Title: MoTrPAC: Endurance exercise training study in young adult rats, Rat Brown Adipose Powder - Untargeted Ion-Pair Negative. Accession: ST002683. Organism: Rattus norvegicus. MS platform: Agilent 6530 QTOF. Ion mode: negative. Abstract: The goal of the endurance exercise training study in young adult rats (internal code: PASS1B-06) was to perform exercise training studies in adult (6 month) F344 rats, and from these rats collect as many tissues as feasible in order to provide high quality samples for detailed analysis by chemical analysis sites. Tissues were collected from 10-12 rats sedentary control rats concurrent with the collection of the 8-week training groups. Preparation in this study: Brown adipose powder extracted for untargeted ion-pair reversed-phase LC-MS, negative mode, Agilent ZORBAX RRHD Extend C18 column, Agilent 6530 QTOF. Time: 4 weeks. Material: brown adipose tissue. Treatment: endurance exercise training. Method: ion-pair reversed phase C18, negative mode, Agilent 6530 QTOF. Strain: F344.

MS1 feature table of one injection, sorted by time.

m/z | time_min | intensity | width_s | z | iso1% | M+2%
574.947 | 5.05 | 3.5e3 | 29 | - | - | -
413.984 | 5.05 | 2.2e3 | 49 | - | - | -
299.006 | 5.07 | 7.2e3 | 69 | - | - | -
498.983 | 5.07 | 2.8e3 | 47 | - | - | -
373.992 | 5.07 | 2.2e3 | 69 | - | - | -
429.950 | 5.13 | 5.2e3 | 50 | - | - | -
434.952 | 5.13 | 3.2e3 | 43 | - | - | -
531.921 | 5.13 | 2.5e3 | 39 | - | - | -
573.967 | 5.13 | 2.1e3 | 47 | - | - | -
118.925 | 5.15 | 4.6e3 | 61 | - | - | -
462.926 | 5.15 | 2.4e3 | 57 | - | - | -
292.992 | 5.17 | 2.8e3 | 49 | - | - | -
517.141 | 5.17 | 2.3e3 | 7 | - | - | -
425.081 | 5.18 | 8.4e3 | 9 | 1 | 36 | -
455.995 | 5.18 | 2.8e3 | 73 | - | - | -
353.963 | 5.18 | 2.7e3 | 51 | - | - | -
598.957 | 5.22 | 2.3e3 | 45 | - | - | -
207.968 | 5.25 | 2.2e3 | 10 | - | - | -
367.915 | 5.27 | 3.9e3 | 45 | - | - | -
366.923 | 5.27 | 2.1e3 | 39 | - | - | -
558.981 | 5.28 | 2.4e3 | 7 | - | - | -
891.112 | 5.30 | 6.3e3 | 7 | 1 | 30 | -
557.984 | 5.30 | 3.7e3 | 11 | - | - | -
560.994 | 5.30 | 3.5e3 | 8 | 1 | 31 | 62
549.038 | 5.30 | 3.2e3 | 8 | - | - | -
211.959 | 5.30 | 2.2e3 | 18 | - | - | -
580.982 | 5.30 | 2.2e3 | 20 | - | - | -
467.035 | 5.32 | 1.1e4 | 8 | 1 | 19 | -
141.017 | 5.32 | 1.0e4 | 67 | - | - | -
544.979 | 5.32 | 8.5e3 | 9 | 1 | 30 | -
543.021 | 5.32 | 5.5e3 | 9 | 1 | 20 | -
913.093 | 5.32 | 2.7e3 | 7 | - | - | -
579.971 | 5.32 | 2.6e3 | 12 | - | - | -
491.964 | 5.32 | 2.5e3 | 50 | - | - | -
267.935 | 5.33 | 6.8e3 | 58 | - | - | -
679.194 | 5.33 | 5.9e3 | 7 | 1 | 38 | -
566.959 | 5.33 | 2.7e3 | 12 | - | - | -
593.951 | 5.33 | 2.3e3 | 47 | - | - | -
318.977 | 5.33 | 2.1e3 | 6 | - | - | -
249.978 | 5.35 | 1.1e4 | 79 | - | - | -
504.935 | 5.37 | 2.9e3 | 50 | - | - | -
779.120 | 5.37 | 2.9e3 | 5 | - | - | -
445.992 | 5.37 | 2.6e3 | 4 | - | - | -
218.007 | 5.37 | 2.1e3 | 36 | - | - | -
432.985 | 5.38 | 5.2e3 | 4 | 1 | 28 | -
415.063 | 5.38 | 5.2e3 | 6 | - | - | -
415.980 | 5.38 | 2.8e3 | 43 | - | - | -
491.051 | 5.38 | 2.8e3 | 5 | - | - | -
375.020 | 5.43 | 3.6e3 | 8 | - | - | -
247.964 | 5.43 | 2.6e3 | 5 | - | - | -
135.030 | 5.45 | 5.6e3 | 9 | - | - | -
241.011 | 5.45 | 3.6e3 | 4 | - | - | -
293.018 | 5.45 | 3.2e3 | 6 | - | - | -
293.047 | 5.45 | 2.2e3 | 4 | - | - | -
527.921 | 5.45 | 2.1e3 | 21 | - | - | -
250.974 | 5.47 | 2.3e3 | 8 | - | - | -
586.934 | 5.47 | 2.3e3 | 71 | - | - | -
331.981 | 5.48 | 2.7e3 | 53 | - | - | -
251.974 | 5.50 | 4.6e3 | 52 | - | - | -
355.041 | 5.53 | 9.3e3 | 6 | 1 | 13 | -
467.974 | 5.53 | 4.0e3 | 6 | 1 | 30 | -
437.045 | 5.53 | 3.1e3 | 4 | - | - | -
403.980 | 5.53 | 2.5e3 | 4 | - | - | -
569.066 | 5.55 | 1.0e4 | 4 | - | - | -
388.980 | 5.55 | 6.5e3 | 6 | - | - | -
445.992 | 5.55 | 5.4e3 | 4 | - | - | -
431.029 | 5.55 | 4.8e3 | 5 | - | - | -
371.007 | 5.55 | 4.8e3 | 6 | - | - | -
843.112 | 5.55 | 4.6e3 | 4 | - | - | -
599.996 | 5.55 | 4.4e3 | 4 | - | - | -
102.976 | 5.55 | 4.0e3 | 16 | - | - | -
645.051 | 5.55 | 3.3e3 | 4 | - | - | -
453.010 | 5.55 | 3.2e3 | 6 | - | - | -
385.973 | 5.55 | 3.1e3 | 4 | - | - | -
386.980 | 5.55 | 3.0e3 | 6 | - | - | -
410.950 | 5.55 | 2.7e3 | 11 | - | - | -
621.975 | 5.55 | 2.1e3 | 4 | - | - | -
442.073 | 5.57 | 8.5e3 | 4 | - | - | -
494.985 | 5.57 | 5.0e3 | 6 | - | - | -
458.040 | 5.57 | 2.3e3 | 5 | - | - | -
374.987 | 5.57 | 2.3e3 | 5 | - | - | -
346.010 | 5.58 | 8.3e3 | 4 | - | - | -
258.979 | 5.58 | 8.1e3 | 6 | 1 | 29 | -
318.999 | 5.58 | 7.5e3 | 7 | - | - | -
103.921 | 5.58 | 5.6e3 | 7 | - | - | -
340.985 | 5.58 | 3.7e3 | 5 | - | - | -
434.945 | 5.58 | 2.5e3 | 7 | - | - | -
129.936 | 5.58 | 2.5e3 | 5 | - | - | -
560.178 | 5.58 | 2.3e3 | 9 | - | - | -
168.028 | 5.58 | 2.2e3 | 6 | - | - | -
390.980 | 5.60 | 8.5e3 | 4 | 1 | 21 | -
146.046 | 5.60 | 6.7e3 | 10 | - | - | -
362.292 | 5.60 | 3.7e3 | 5 | - | - | -
363.921 | 5.60 | 2.7e3 | 7 | - | - | -
147.947 | 5.60 | 2.3e3 | 6 | - | - | -
232.976 | 5.62 | 7.5e3 | 13 | - | - | -
454.977 | 5.62 | 2.4e3 | 9 | - | - | -
965.999 | 5.63 | 1.0e4 | 4 | - | - | -
955.971 | 5.63 | 9.5e3 | 4 | - | - | -
1023.977 | 5.63 | 4.8e3 | 4 | - | - | -
